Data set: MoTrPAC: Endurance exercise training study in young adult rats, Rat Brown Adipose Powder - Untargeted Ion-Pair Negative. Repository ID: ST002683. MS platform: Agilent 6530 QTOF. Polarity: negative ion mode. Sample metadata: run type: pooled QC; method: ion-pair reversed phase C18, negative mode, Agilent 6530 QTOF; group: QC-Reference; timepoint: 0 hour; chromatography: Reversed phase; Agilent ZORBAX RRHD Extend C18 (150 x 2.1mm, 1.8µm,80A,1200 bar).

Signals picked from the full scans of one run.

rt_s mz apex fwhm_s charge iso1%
388 507.067 2.4e3 5 - -
388 477.055 2.2e3 6 - -
388 537.080 1.9e3 5 - -
388 570.072 1.9e3 4 - -
389 441.030 6.5e3 7 - -
389 365.044 4.2e3 6 - -
389 338.960 3.6e3 8 - -
389 292.934 3.6e3 6 - -
389 335.032 3.4e3 12 - -
389 314.981 2.7e3 8 - -
389 405.003 2.7e3 12 - -
389 447.048 2.6e3 8 - -
389 258.995 2.5e3 4 - -
389 320.998 2.4e3 6 - -
389 523.033 2.2e3 8 - -
389 406.943 1.9e3 7 - -
389 433.009 1.9e3 5 - -
390 371.008 5.9e3 10 - -
390 368.971 5.1e3 11 - -
390 483.018 4.9e3 9 - -
390 318.975 4.2e3 14 - -
390 401.014 4.2e3 10 - -
390 206.961 4.0e3 8 - -
390 446.991 3.5e3 14 - -
390 493.022 3.3e3 15 - -
390 180.921 3.2e3 13 - -
390 252.980 3.0e3 5 - -
390 431.023 2.8e3 5 - -
390 182.917 2.5e3 10 - -
390 186.992 2.4e3 11 - -
390 565.017 2.4e3 9 - -
390 414.945 2.2e3 7 - -
390 253.030 2.1e3 11 - -
390 513.030 1.9e3 9 - -
391 111.020 8.3e3 4 - -
391 204.965 8.1e3 9 - -
391 286.969 5.7e3 11 - -
391 335.034 5.2e3 12 - -
391 528.993 4.6e3 15 - -
391 450.975 4.0e3 11 - -
391 386.974 2.9e3 8 - -
391 362.953 2.9e3 6 - -
391 336.966 2.1e3 9 - -
391 399.064 1.9e3 5 - -
392 411.020 8.1e3 10 - -
392 453.008 7.4e3 7 - -
392 287.052 6.1e3 7 - -
392 486.948 2.5e3 5 - -
392 446.954 2.4e3 4 - -
392 610.997 1.9e3 9 - -
392 532.985 1.9e3 6 - -
393 346.297 5.5e3 53 1 25
393 229.013 4.0e3 8 - -
393 1037.932 3.5e3 26 - -
393 417.036 3.5e3 11 - -
393 388.956 3.1e3 9 - -
393 258.991 2.8e3 15 - -
393 222.969 2.3e3 8 - -
393 312.970 2.1e3 11 - -
393 311.014 2.1e3 7 - -
394 289.033 6.2e3 7 - -
394 416.980 5.5e3 17 - -
394 535.009 3.9e3 8 - -
394 306.953 3.3e3 9 - -
394 436.946 2.5e3 10 - -
394 492.942 2.4e3 10 - -
394 526.959 2.3e3 8 - -
394 236.948 2.0e3 4 - -
394 288.964 2.0e3 17 - -
395 463.012 7.3e3 15 - -
395 498.984 6.8e3 19 - -
395 516.953 3.7e3 6 1 36
395 440.961 3.6e3 8 - -
395 358.951 3.3e3 11 - -
395 556.966 3.1e3 15 - -
395 598.954 3.0e3 10 - -
395 210.930 2.6e3 10 - -
395 363.010 2.0e3 6 - -
395 316.950 2.0e3 9 - -
396 276.941 4.9e3 18 - -
396 323.002 3.6e3 6 - -
396 377.056 3.4e3 5 - -
396 282.958 3.3e3 11 - -
396 469.026 3.1e3 9 - -
396 533.033 2.4e3 5 - -
396 490.991 2.0e3 5 - -
397 505.001 8.1e3 17 1 20
397 117.929 5.1e3 21 - -
397 480.983 5.1e3 15 1 33
397 347.044 4.4e3 8 - -
397 334.978 3.8e3 20 - -
397 200.955 3.5e3 8 - -
397 259.022 3.2e3 20 - -
397 364.968 3.2e3 7 - -
397 445.012 2.9e3 4 - -
397 192.959 2.8e3 11 - -
397 451.029 2.3e3 4 - -
398 531.092 3.7e3 10 - -
398 283.068 3.2e3 6 - -
398 418.972 2.6e3 12 - -
398 291.989 2.4e3 14 - -
398 193.982 2.0e3 5 - -
398 553.070 2.0e3 5 - -
398 435.012 1.9e3 12 - -
399 367.088 7.2e3 7 1 26
399 94.925 7.1e3 10 - -
399 491.112 5.6e3 6 - -
399 449.090 5.5e3 7 - -
399 225.064 5.3e3 6 - -
399 176.988 4.4e3 18 - -
399 437.003 2.6e3 8 - -
399 649.068 2.4e3 7 - -
399 607.088 2.3e3 5 - -
399 619.031 2.2e3 7 - -
399 555.087 2.1e3 5 - -
399 549.107 2.0e3 5 - -
400 379.045 7.0e3 8 - -
400 263.036 6.9e3 7 1 21
400 315.096 6.3e3 6 - -
400 407.172 6.1e3 5 - -
400 505.140 6.1e3 6 - -
400 461.048 5.4e3 9 - -
400 307.067 5.2e3 7 - -
400 587.143 4.8e3 6 - -
400 409.167 4.8e3 5 - -
400 507.135 4.7e3 5 - -
400 116.973 4.4e3 14 - -
400 343.000 4.1e3 5 - -
400 116.051 3.8e3 6 - -
400 323.040 3.8e3 7 - -
400 319.025 3.5e3 5 - -
400 465.051 3.1e3 9 - -
400 511.157 3.0e3 5 - -
400 561.050 2.8e3 7 - -
400 148.980 2.8e3 17 - -
400 589.138 2.8e3 4 - -
400 317.090 2.8e3 6 - -
400 339.022 2.6e3 4 - -
400 337.027 2.5e3 7 - -
400 451.086 2.5e3 8 - -
400 321.017 2.5e3 9 - -
400 523.113 2.5e3 7 - -
400 383.051 2.4e3 10 - -
400 513.152 2.3e3 5 - -
400 643.051 2.3e3 8 - -
400 309.060 2.3e3 4 - -
400 481.097 2.1e3 4 - -
400 499.064 2.0e3 6 - -
400 118.927 2.0e3 33 - -
400 397.098 1.9e3 5 - -
400 563.096 1.9e3 4 - -
401 525.078 6.3e3 9 1 24
401 301.052 4.3e3 10 - -
401 485.066 3.7e3 7 - -
401 567.065 3.5e3 9 - -
401 473.083 3.3e3 8 - -
401 493.117 3.0e3 4 - -
401 519.059 2.5e3 5 - -
401 503.056 2.1e3 5 - -
401 162.889 2.0e3 7 - -
402 99.926 7.1e3 43 - -
402 487.103 6.7e3 6 1 28
402 405.098 6.4e3 7 - -
402 331.106 4.7e3 4 - -
402 411.115 4.7e3 6 - -
402 347.014 3.9e3 6 - -
402 569.098 3.6e3 5 - -
402 419.029 3.4e3 7 - -
402 389.068 2.8e3 7 - -
402 158.940 2.2e3 71 - -
402 407.091 2.0e3 4 - -
402 457.053 1.9e3 8 - -
403 464.991 5.2e3 6 - -
403 302.982 3.4e3 5 - -
403 587.004 3.3e3 16 - -
403 415.029 2.0e3 7 - -
403 667.004 2.0e3 12 - -
404 318.981 2.8e3 12 - -
405 442.980 3.5e3 17 - -
405 397.081 3.2e3 5 - -
405 216.854 2.8e3 22 - -
405 500.963 2.5e3 16 - -
405 476.140 2.5e3 15 - -
405 680.961 2.1e3 18 - -
405 576.959 2.0e3 7 - -
405 494.931 2.0e3 6 - -
405 202.988 1.9e3 5 - -
406 274.992 7.6e3 5 - -
406 432.981 7.4e3 5 - -
406 356.996 7.0e3 6 - -
406 514.983 4.9e3 6 - -
406 358.948 4.6e3 4 - -
406 268.976 4.5e3 5 - -
406 434.951 4.5e3 18 - -
406 310.924 4.3e3 4 - -
406 78.959 4.2e3 24 - -
406 400.976 3.7e3 22 - -
406 390.932 3.3e3 5 - -
406 520.987 3.2e3 14 - -
406 556.973 2.8e3 17 - -
